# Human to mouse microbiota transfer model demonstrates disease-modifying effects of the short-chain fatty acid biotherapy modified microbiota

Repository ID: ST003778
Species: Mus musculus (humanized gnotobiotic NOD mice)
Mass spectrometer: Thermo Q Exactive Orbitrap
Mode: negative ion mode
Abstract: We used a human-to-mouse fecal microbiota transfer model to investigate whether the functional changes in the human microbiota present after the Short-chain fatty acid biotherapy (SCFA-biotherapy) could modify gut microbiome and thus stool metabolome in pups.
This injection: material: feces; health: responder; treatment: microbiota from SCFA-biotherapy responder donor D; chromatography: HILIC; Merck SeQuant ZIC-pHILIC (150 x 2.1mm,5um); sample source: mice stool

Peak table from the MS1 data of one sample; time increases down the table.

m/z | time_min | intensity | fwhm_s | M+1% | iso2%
445.1565 | 14.90 | 4.9e5 | 24 | - | -
487.1766 | 14.90 | 4.6e5 | 11 | - | -
186.0261 | 14.90 | 4.6e5 | 20 | - | -
131.0348 | 14.92 | 2.5e6 | 37 | - | -
224.0674 | 14.92 | 2.2e6 | 18 | - | -
146.0298 | 14.92 | 1.1e6 | 20 | - | -
146.0227 | 14.92 | 1.0e6 | 5 | - | -
272.1245 | 14.92 | 8.1e5 | 18 | - | -
453.1014 | 14.92 | 3.2e5 | 6 | - | -
146.0649 | 14.93 | 1.8e6 | 11 | - | -
263.0599 | 14.93 | 1.1e6 | 20 | - | -
263.0404 | 14.93 | 5.0e5 | 15 | - | -
435.1142 | 14.93 | 4.6e5 | 23 | - | -
87.0086 | 14.93 | 4.2e5 | 41 | - | -
331.1504 | 14.93 | 3.4e5 | 16 | - | -
308.0985 | 14.95 | 2.4e6 | 21 | - | -
146.0363 | 14.95 | 1.5e6 | 15 | - | -
184.0014 | 14.95 | 1.5e6 | 18 | - | -
340.1252 | 14.95 | 8.4e5 | 23 | - | -
416.1187 | 14.95 | 7.0e5 | 25 | - | -
280.0923 | 14.95 | 6.0e5 | 19 | - | -
251.0776 | 14.95 | 5.0e5 | 30 | - | -
280.1044 | 14.95 | 5.0e5 | 18 | - | -
418.1924 | 14.95 | 4.4e5 | 11 | - | -
219.1752 | 14.95 | 3.7e5 | 163 | - | -
464.2142 | 14.95 | 3.4e5 | 15 | - | -
209.0452 | 14.95 | 3.4e5 | 27 | - | -
296.1613 | 14.95 | 3.4e5 | 15 | - | -
287.0628 | 14.95 | 3.2e5 | 28 | - | -
223.0280 | 14.96 | 1.8e6 | 21 | - | -
290.0875 | 14.96 | 6.9e5 | 40 | - | -
304.0758 | 14.96 | 4.4e5 | 15 | - | -
430.2295 | 14.96 | 4.2e5 | 15 | - | -
488.1614 | 14.96 | 4.2e5 | 21 | - | -
347.1213 | 14.96 | 3.1e5 | 17 | - | -
347.1568 | 14.96 | 2.9e5 | 13 | - | -
377.1310 | 14.98 | 3.0e5 | 17 | - | -
355.1502 | 15.01 | 8.4e5 | 14 | - | -
269.0888 | 15.01 | 8.3e5 | 28 | - | -
229.0350 | 15.01 | 8.2e5 | 23 | - | -
188.0676 | 15.01 | 5.5e5 | 13 | - | -
248.0230 | 15.01 | 4.7e5 | 20 | - | -
240.0182 | 15.01 | 3.5e5 | 14 | - | -
145.0981 | 15.01 | 3.1e5 | 23 | - | -
188.1038 | 15.02 | 1.2e6 | 14 | - | -
196.0614 | 15.02 | 8.3e5 | 22 | - | -
87.0083 | 15.02 | 5.5e5 | 6 | - | -
293.1233 | 15.02 | 5.4e5 | 15 | - | -
391.1717 | 15.02 | 5.2e5 | 18 | - | -
344.1107 | 15.02 | 5.1e5 | 26 | - | -
442.1196 | 15.02 | 3.4e5 | 21 | - | -
124.0400 | 15.04 | 2.2e6 | 22 | 9 | -
152.0724 | 15.04 | 8.2e5 | 16 | - | -
94.0296 | 15.04 | 3.7e5 | 18 | - | -
144.0777 | 15.05 | 1.2e6 | 14 | - | -
199.0246 | 15.05 | 1.2e6 | 25 | 12 | -
219.0507 | 15.05 | 6.0e5 | 47 | - | -
173.0928 | 15.05 | 6.0e5 | 14 | - | -
213.0402 | 15.05 | 4.9e5 | 37 | - | -
359.0620 | 15.05 | 4.9e5 | 22 | - | -
313.1140 | 15.05 | 3.3e5 | 24 | - | -
346.1263 | 15.07 | 1.2e6 | 16 | - | -
167.0435 | 15.07 | 5.4e5 | 15 | - | -
451.1928 | 15.07 | 5.1e5 | 53 | - | -
325.1251 | 15.07 | 2.9e5 | 11 | - | -
160.0613 | 15.08 | 3.0e6 | 19 | - | -
101.0242 | 15.08 | 2.2e6 | 53 | - | -
119.0348 | 15.08 | 2.1e6 | 47 | - | -
149.0453 | 15.08 | 7.5e5 | 23 | - | -
403.1471 | 15.08 | 6.5e5 | 17 | - | -
378.1013 | 15.08 | 5.4e5 | 41 | - | -
127.0512 | 15.08 | 4.6e5 | 16 | - | -
113.0243 | 15.10 | 2.7e6 | 51 | 7 | -
359.1194 | 15.10 | 1.2e6 | 11 | 12 | -
141.0166 | 15.10 | 9.2e5 | 16 | - | -
242.0546 | 15.10 | 8.9e5 | 22 | - | -
207.0509 | 15.10 | 7.4e5 | 38 | - | -
456.2498 | 15.10 | 6.8e5 | 46 | - | -
125.0243 | 15.10 | 4.2e5 | 67 | - | -
405.1147 | 15.10 | 4.1e5 | 15 | - | -
313.1515 | 15.10 | 3.2e5 | 15 | - | -
143.0348 | 15.11 | 1.7e6 | 25 | 8 | -
357.1420 | 15.11 | 5.1e5 | 18 | - | -
286.0775 | 15.11 | 4.1e5 | 35 | - | -
209.0122 | 15.11 | 3.1e5 | 17 | - | -
290.1005 | 15.11 | 3.0e5 | 25 | - | -
284.0443 | 15.13 | 1.1e6 | 39 | - | -
283.1051 | 15.13 | 4.7e5 | 24 | - | -
162.0407 | 15.13 | 4.4e5 | 13 | - | -
145.0505 | 15.14 | 5.7e5 | 21 | - | -
310.0687 | 15.14 | 3.9e5 | 16 | - | -
373.1599 | 15.16 | 7.9e5 | 16 | - | -
401.1558 | 15.16 | 6.6e5 | 16 | - | -
242.1872 | 15.16 | 5.9e5 | 19 | - | -
261.1283 | 15.16 | 4.4e5 | 14 | - | -
492.2688 | 15.16 | 3.7e5 | 65 | - | -
401.1295 | 15.16 | 3.4e5 | 15 | - | -
423.1195 | 15.16 | 2.9e5 | 24 | - | -
90.9712 | 15.17 | 1.1e6 | 100 | - | -
132.0388 | 15.17 | 3.6e5 | 4 | - | -
261.0724 | 15.19 | 4.6e5 | 18 | - | -
314.0867 | 15.19 | 3.7e5 | 20 | - | -
338.0882 | 15.19 | 3.2e5 | 21 | - | -
247.0934 | 15.20 | 1.2e6 | 19 | - | -
245.0663 | 15.20 | 8.0e5 | 25 | - | -
332.1458 | 15.20 | 7.8e5 | 32 | - | -
132.0479 | 15.20 | 4.5e5 | 14 | - | -
185.0451 | 15.20 | 3.7e5 | 23 | - | -
388.1473 | 15.20 | 3.2e5 | 21 | - | -
515.1720 | 15.20 | 3.2e5 | 16 | - | -
258.0611 | 15.20 | 2.9e5 | 51 | - | -
253.1192 | 15.22 | 2.5e6 | 16 | 16 | -
265.0562 | 15.22 | 1.7e6 | 18 | 10 | -
312.0938 | 15.22 | 6.0e5 | 14 | - | -
187.9875 | 15.22 | 5.3e5 | 15 | - | -
352.9966 | 15.22 | 4.2e5 | 15 | - | -
218.0299 | 15.22 | 3.5e5 | 16 | - | -
479.1979 | 15.22 | 3.2e5 | 22 | - | -
313.0972 | 15.22 | 3.1e5 | 15 | - | -
114.0195 | 15.23 | 6.9e5 | 19 | - | -
216.0124 | 15.23 | 4.0e5 | 13 | - | -
379.1720 | 15.23 | 3.7e5 | 23 | - | -
171.0062 | 15.25 | 2.3e6 | 14 | 13 | -
229.0462 | 15.25 | 1.1e6 | 20 | 12 | -
374.1688 | 15.25 | 8.0e5 | 16 | - | -
329.0662 | 15.25 | 6.3e5 | 17 | - | -
190.0719 | 15.25 | 4.5e5 | 20 | - | -
154.0120 | 15.26 | 3.1e6 | 16 | 5 | -
115.0035 | 15.26 | 1.5e6 | 18 | - | -
189.0404 | 15.26 | 5.6e5 | 24 | - | -
287.0501 | 15.26 | 4.4e5 | 10 | - | -
115.0399 | 15.26 | 4.2e5 | 30 | - | -
221.0303 | 15.26 | 3.8e5 | 12 | - | -
437.1405 | 15.26 | 3.6e5 | 29 | - | -
239.0664 | 15.26 | 3.2e5 | 26 | - | -
159.0297 | 15.28 | 1.5e6 | 19 | 9 | -
374.1319 | 15.28 | 4.7e5 | 17 | - | -
210.0518 | 15.28 | 4.1e5 | 15 | - | -
275.0765 | 15.28 | 3.0e5 | 31 | - | -
142.0508 | 15.30 | 2.0e6 | 19 | 9 | -
306.1385 | 15.30 | 4.8e5 | 18 | - | -
229.0117 | 15.30 | 3.7e5 | 13 | - | -
356.1204 | 15.30 | 3.7e5 | 39 | - | -
246.0439 | 15.31 | 2.5e6 | 20 | - | -
169.9859 | 15.31 | 1.4e6 | 15 | - | -
193.0174 | 15.31 | 1.4e6 | 19 | - | -
321.1162 | 15.31 | 4.7e5 | 19 | - | -
255.0726 | 15.31 | 4.6e5 | 16 | - | -
318.0819 | 15.31 | 4.2e5 | 25 | - | -
190.0508 | 15.31 | 3.4e5 | 29 | - | -
283.0968 | 15.31 | 3.2e5 | 14 | - | -
217.0827 | 15.33 | 3.1e6 | 35 | - | -
282.0647 | 15.33 | 7.2e5 | 15 | - | -
448.1561 | 15.33 | 6.0e5 | 15 | - | -
171.0297 | 15.33 | 5.8e5 | 19 | - | -
334.0333 | 15.33 | 4.5e5 | 13 | - | -
132.0139 | 15.33 | 4.2e5 | 6 | - | -
279.0174 | 15.33 | 3.6e5 | 19 | - | -
305.1352 | 15.34 | 3.0e6 | 20 | - | -
251.0229 | 15.34 | 1.8e6 | 20 | 10 | -
157.0140 | 15.34 | 4.6e5 | 19 | - | -
194.0317 | 15.34 | 3.6e5 | 18 | - | -
201.0512 | 15.34 | 3.1e5 | 33 | - | -
491.2658 | 15.36 | 9.1e5 | 71 | - | -
259.0456 | 15.36 | 8.2e5 | 22 | - | -
126.0195 | 15.36 | 3.9e5 | 15 | - | -
308.1613 | 15.36 | 3.7e5 | 16 | - | -
304.0670 | 15.36 | 3.4e5 | 15 | - | -
408.0956 | 15.36 | 3.1e5 | 22 | - | -
198.0406 | 15.37 | 1.2e6 | 17 | - | -
336.0935 | 15.37 | 9.5e5 | 25 | - | -
311.0557 | 15.37 | 4.3e5 | 17 | - | -
323.7246 | 15.37 | 3.8e5 | 26 | - | -
230.0303 | 15.39 | 2.4e6 | 15 | 11 | -
323.0281 | 15.39 | 1.1e6 | 14 | - | -
202.0354 | 15.39 | 6.8e5 | 16 | - | -
476.1517 | 15.39 | 6.4e5 | 23 | 21 | -
131.0460 | 15.39 | 6.2e5 | 14 | - | -
187.0247 | 15.39 | 4.2e5 | 24 | - | -
973.1880 | 15.40 | 3.7e5 | 21 | - | -
258.1095 | 15.40 | 3.4e5 | 11 | - | -
486.0905 | 15.42 | 7.3e5 | 19 | 47 | -
137.0535 | 15.42 | 6.9e5 | 14 | 18 | -
328.0963 | 15.42 | 4.8e5 | 17 | - | -
377.1558 | 15.42 | 3.5e5 | 15 | - | -
307.1514 | 15.42 | 3.2e5 | 19 | - | -
102.0559 | 15.43 | 2.0e6 | 14 | - | -
243.0505 | 15.43 | 1.0e6 | 20 | - | -
247.0464 | 15.43 | 7.0e5 | 26 | - | -
317.1100 | 15.45 | 2.0e6 | 18 | 17 | -
293.0996 | 15.45 | 8.8e5 | 15 | - | -
200.0674 | 15.45 | 6.5e5 | 12 | - | -
166.0144 | 15.45 | 6.4e5 | 19 | - | -
289.1403 | 15.45 | 4.3e5 | 27 | - | -
382.1353 | 15.45 | 3.5e5 | 30 | - | -
274.1044 | 15.46 | 1.5e6 | 19 | 13 | -
301.0788 | 15.46 | 5.2e5 | 44 | - | -
146.0821 | 15.46 | 4.8e5 | 15 | - | -
182.0458 | 15.46 | 3.5e5 | 22 | - | -
413.1303 | 15.46 | 3.2e5 | 19 | - | -
